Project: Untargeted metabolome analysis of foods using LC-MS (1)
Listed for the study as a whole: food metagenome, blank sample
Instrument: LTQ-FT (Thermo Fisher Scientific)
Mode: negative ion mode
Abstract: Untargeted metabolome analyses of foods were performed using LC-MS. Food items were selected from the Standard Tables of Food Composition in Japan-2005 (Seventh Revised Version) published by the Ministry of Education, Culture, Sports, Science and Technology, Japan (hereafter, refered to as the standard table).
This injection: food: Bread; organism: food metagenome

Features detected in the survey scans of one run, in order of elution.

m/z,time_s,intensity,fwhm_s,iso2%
835.286,740,2.8e4,12,-
660.248,740,2.0e4,10,-
761.250,740,1.7e4,13,-
351.070,740,1.7e4,12,-
819.274,740,1.6e4,29,-
952.366,740,1.5e4,9,-
347.075,740,1.1e4,16,-
1087.353,740,9.8e3,13,-
1098.341,740,9.3e3,8,-
644.171,740,8.5e3,13,-
851.198,740,8.3e3,14,-
543.170,742,4.1e4,12,39
806.224,742,2.4e4,18,70
347.028,742,2.0e4,16,-
603.126,742,1.6e4,14,-
317.065,742,1.4e4,16,-
323.029,742,1.2e4,20,-
983.260,742,1.0e4,10,-
689.144,745,2.9e4,22,-
691.141,745,1.9e4,21,-
778.164,745,1.2e4,25,-
349.025,745,1.2e4,18,-
864.183,745,9.0e3,13,-
954.196,745,7.6e3,18,-
993.308,745,7.5e3,11,-
718.208,745,6.7e3,8,-
860.281,747,3.0e4,43,-
514.133,747,1.7e4,11,-
552.464,747,1.6e4,27,-
610.082,747,1.3e4,16,-
476.154,747,1.3e4,12,-
258.057,747,8.1e3,14,-
698.228,749,4.4e4,14,32
256.059,749,2.0e4,14,-
578.194,749,1.5e4,22,-
612.079,749,1.1e4,27,-
632.160,749,1.1e4,10,-
966.275,749,9.0e3,14,-
952.199,749,9.0e3,22,-
1098.304,749,8.0e3,10,-
780.161,749,7.7e3,18,-
876.230,749,7.0e3,12,-
439.039,749,6.8e3,20,-
764.205,749,6.6e3,12,-
290.044,749,6.3e3,12,-
371.120,751,3.4e4,12,-
613.854,751,2.3e4,18,-
560.142,751,2.3e4,14,-
1040.347,751,1.8e4,14,-
789.232,751,1.7e4,18,-
497.045,751,1.4e4,18,-
445.157,751,1.2e4,18,-
756.187,751,1.2e4,12,-
562.139,751,1.1e4,16,-
424.981,751,9.8e3,20,-
394.626,751,9.4e3,18,-
598.176,751,8.3e3,12,-
618.101,751,7.5e3,8,-
236.077,751,7.0e3,18,-
642.167,753,1.7e4,12,-
521.128,753,1.6e4,35,-
983.222,753,1.5e4,13,-
905.256,753,1.5e4,24,32
515.162,753,8.1e3,13,-
777.160,755,3.4e4,29,-
759.150,755,2.8e4,22,66
341.109,755,2.2e4,49,-
516.194,755,1.8e4,13,-
417.034,755,1.1e4,20,-
438.045,755,8.1e3,20,-
451.104,755,7.5e3,12,-
493.003,757,1.4e4,27,-
495.000,757,1.2e4,42,-
419.031,757,9.4e3,18,-
1101.268,757,7.2e3,33,-
947.266,758,2.1e4,20,26
1143.281,758,1.7e4,18,52
394.616,758,8.6e3,15,-
369.104,758,7.6e3,43,-
424.974,758,7.1e3,13,-
671.134,758,7.0e3,15,-
1203.234,758,6.6e3,10,-
600.098,758,6.5e3,40,-
805.203,760,3.5e4,14,-
690.571,760,1.6e4,18,-
480.114,760,1.4e4,12,-
1289.387,760,1.3e4,16,51
811.190,760,1.3e4,19,33
859.120,760,9.9e3,15,-
918.241,760,9.1e3,13,-
507.066,760,8.9e3,23,-
817.135,760,8.9e3,16,-
863.161,760,7.9e3,14,-
707.226,762,3.5e4,19,-
387.115,762,2.3e4,55,-
613.822,762,1.4e4,13,-
1175.353,762,1.3e4,10,-
861.116,762,1.0e4,12,-
1247.376,762,9.3e3,24,-
647.205,762,8.9e3,10,-
